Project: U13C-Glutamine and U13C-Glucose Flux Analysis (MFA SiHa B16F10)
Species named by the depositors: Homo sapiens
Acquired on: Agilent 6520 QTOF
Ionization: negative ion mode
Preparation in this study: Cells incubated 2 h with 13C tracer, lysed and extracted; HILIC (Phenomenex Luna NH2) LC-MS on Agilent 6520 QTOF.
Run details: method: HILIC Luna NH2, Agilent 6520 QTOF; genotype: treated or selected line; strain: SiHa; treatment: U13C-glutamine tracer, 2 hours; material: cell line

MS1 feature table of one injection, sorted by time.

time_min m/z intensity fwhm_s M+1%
5.61 844.579 1.9e3 84 -
5.61 291.100 1.0e3 24 -
5.63 329.114 1.6e3 13 -
5.63 286.101 1.1e3 22 -
5.63 779.560 1.0e3 55 -
5.64 261.058 2.1e3 44 -
5.64 253.017 1.1e3 12 -
5.66 436.159 3.4e3 52 -
5.66 211.080 2.7e3 9 -
5.66 272.103 1.2e3 24 -
5.66 368.117 1.1e3 12 -
5.68 289.062 2.1e3 28 -
5.68 824.578 1.5e3 37 -
5.68 241.070 1.3e3 6 -
5.69 319.104 1.6e3 20 -
5.69 268.103 1.5e3 41 -
5.69 337.064 1.5e3 11 -
5.69 850.592 1.4e3 51 76
5.69 222.015 1.3e3 23 -
5.71 146.081 1.2e3 57 -
5.71 807.556 1.0e3 29 -
5.73 157.084 1.1e3 28 -
5.74 241.077 1.3e3 10 -
5.74 282.035 1.1e3 19 -
5.74 369.121 1.1e3 11 -
5.74 202.047 1.0e3 12 -
5.78 353.080 1.0e3 9 -
5.78 131.091 9.7e2 12 -
5.78 220.117 9.6e2 66 -
5.79 235.180 1.6e3 62 -
5.79 399.111 1.1e3 12 -
5.81 778.559 2.1e3 81 -
5.83 724.521 3.3e3 100 -
5.83 806.562 2.0e3 54 -
5.84 174.058 1.9e3 12 -
5.86 141.017 2.6e3 149 -
5.86 361.010 9.8e2 7 -
5.86 663.231 9.8e2 47 -
5.88 157.119 2.6e3 7 -
5.88 826.590 2.0e3 58 54
5.88 777.572 1.1e3 52 -
5.89 997.019 1.7e3 15 -
5.91 468.155 1.6e3 6 -
5.91 156.944 1.1e3 15 -
5.93 805.577 2.2e3 56 -
5.93 241.072 1.3e3 9 -
5.94 546.131 1.1e3 47 -
5.96 125.016 1.2e3 7 -
5.96 168.048 1.0e3 26 -
5.99 289.059 2.2e3 67 -
5.99 319.103 1.6e3 14 -
5.99 854.594 1.4e3 44 -
6.01 827.599 9.7e2 7 -
6.03 662.228 1.4e3 47 -
6.03 173.096 1.1e3 10 -
6.06 387.172 1.7e3 42 -
6.06 655.557 1.1e3 34 -
6.08 209.068 1.1e3 30 -
6.09 125.012 1.2e3 12 -
6.09 225.077 1.0e3 28 -
6.11 275.106 1.6e3 139 -
6.11 272.100 1.1e3 14 -
6.11 185.116 9.9e2 18 -
6.13 830.589 3.0e3 45 -
6.13 345.135 2.8e3 14 -
6.13 828.577 1.1e3 76 51
6.14 599.314 2.2e3 81 38
6.14 156.945 1.6e3 129 -
6.14 192.987 1.2e3 38 -
6.14 305.071 1.1e3 20 -
6.14 878.604 1.0e3 39 -
6.16 852.604 2.3e3 43 -
6.18 399.115 1.3e3 20 32
6.18 702.511 9.7e2 16 -
6.19 916.596 1.1e3 37 -
6.21 292.074 2.2e3 8 -
6.21 832.578 1.3e3 35 -
6.21 870.593 1.2e3 49 -
6.23 750.537 3.3e3 74 -
6.23 241.075 1.2e3 4 -
6.24 249.034 1.9e3 16 -
6.24 176.982 1.3e3 115 -
6.24 853.607 1.2e3 33 -
6.24 597.302 1.0e3 29 -
6.26 698.511 1.9e3 39 -
6.26 915.596 1.6e3 55 -
6.26 261.057 1.4e3 17 -
6.26 861.551 1.2e3 59 60
6.28 868.602 2.6e3 58 -
6.28 831.592 1.5e3 47 -
6.28 751.542 1.1e3 55 -
6.28 310.901 1.1e3 43 -
6.29 197.021 3.0e3 76 -
6.29 802.586 1.5e3 55 -
6.29 325.035 1.3e3 39 -
6.29 399.113 1.3e3 34 -
6.29 282.035 1.0e3 39 -
6.31 285.045 1.7e3 70 -
6.31 728.523 1.6e3 42 -
6.31 361.006 1.6e3 48 -
6.31 635.208 1.4e3 53 -
6.31 194.938 1.3e3 63 -
6.31 877.583 1.1e3 46 -
6.33 760.528 1.1e3 53 -
6.34 869.606 1.6e3 48 -
6.34 752.529 1.4e3 51 46
6.34 334.143 9.7e2 24 -
6.36 243.082 2.4e3 67 -
6.36 319.100 1.5e3 13 -
6.36 241.073 1.1e3 6 -
6.38 328.114 1.4e3 7 -
6.38 387.166 1.3e3 13 -
6.38 377.085 1.3e3 42 -
6.39 292.072 2.4e3 98 -
6.39 367.242 1.4e3 51 -
6.41 430.061 3.2e3 82 -
6.41 819.582 1.9e3 8 -
6.43 272.101 1.4e3 13 -
6.43 464.171 1.2e3 26 -
6.44 192.986 1.3e3 28 -
6.46 428.109 3.1e3 57 -
6.48 432.145 2.9e3 74 -
6.48 372.066 2.8e3 12 -
6.48 286.099 1.2e3 18 -
6.49 398.119 1.7e3 96 -
6.49 274.054 1.4e3 47 -
6.51 253.019 1.4e3 86 -
6.51 125.002 1.2e3 26 -
6.51 431.064 9.8e2 14 -
6.54 345.138 3.4e3 46 -
6.54 249.035 1.9e3 8 -
6.54 519.111 1.1e3 33 -
6.56 443.130 2.4e3 48 41
6.56 442.132 2.3e3 45 -
6.56 628.543 1.2e3 36 54
6.56 725.527 1.1e3 59 -
6.59 736.527 2.2e3 49 -
6.59 353.090 1.3e3 9 -
6.59 233.046 1.1e3 28 -
6.59 762.550 1.0e3 48 75
6.61 373.058 1.2e3 32 -
6.61 698.513 1.2e3 9 -
6.64 265.147 2.3e3 133 -
6.64 171.131 1.5e3 8 -
6.64 737.532 1.2e3 49 -
6.64 263.022 1.0e3 11 -
6.66 249.032 2.1e3 8 -
6.66 261.056 1.3e3 39 -
6.66 407.160 1.2e3 14 39
6.66 389.307 1.1e3 25 -
6.68 892.601 1.4e3 49 -
6.69 791.546 2.2e3 46 -
6.69 373.169 9.7e2 17 -
6.71 194.938 1.3e3 47 -
6.74 289.059 2.5e3 98 -
6.74 174.059 1.5e3 47 -
6.74 353.082 1.2e3 22 -
6.76 372.063 3.3e3 34 -
6.76 325.032 1.6e3 25 -
6.78 208.070 2.7e3 201 -
6.78 249.032 1.8e3 14 -
6.78 352.856 1.0e3 35 -
6.78 290.060 9.8e2 15 -
6.79 891.596 1.7e3 43 -
6.79 203.080 1.5e3 16 -
6.81 795.560 2.1e3 42 38
6.81 359.117 1.0e3 9 -
6.83 173.957 3.1e3 156 -
6.83 389.310 1.3e3 9 -
6.83 274.050 1.2e3 8 -
6.84 360.128 3.4e3 47 -
6.86 673.482 1.0e3 52 -
6.86 537.505 1.0e3 8 -
6.88 290.065 9.6e2 14 -
6.89 599.502 1.3e3 35 -
6.91 286.100 1.7e3 30 -
6.91 847.614 1.4e3 17 50
6.91 459.151 1.3e3 33 -
6.94 232.924 2.7e3 100 -
6.96 573.483 2.4e3 42 -
6.96 292.075 1.2e3 14 -
6.96 359.120 1.1e3 10 -
6.96 209.068 1.0e3 44 -
6.96 758.571 9.8e2 20 -
6.98 407.154 1.9e3 20 -
6.98 699.496 1.4e3 58 -
6.98 218.021 1.2e3 5 -
6.99 913.625 1.0e3 38 -
7.01 292.891 2.5e3 110 -
7.01 155.946 2.2e3 130 -
7.01 854.563 1.3e3 70 -
7.01 443.126 1.3e3 8 -
7.01 291.099 1.2e3 67 -
7.01 393.142 1.2e3 62 -
7.01 807.501 1.1e3 31 -
7.01 725.524 9.7e2 46 -
7.04 115.075 1.1e3 26 -
7.04 310.900 1.1e3 52 -
7.06 336.898 2.3e3 100 -
7.06 806.500 1.9e3 27 -
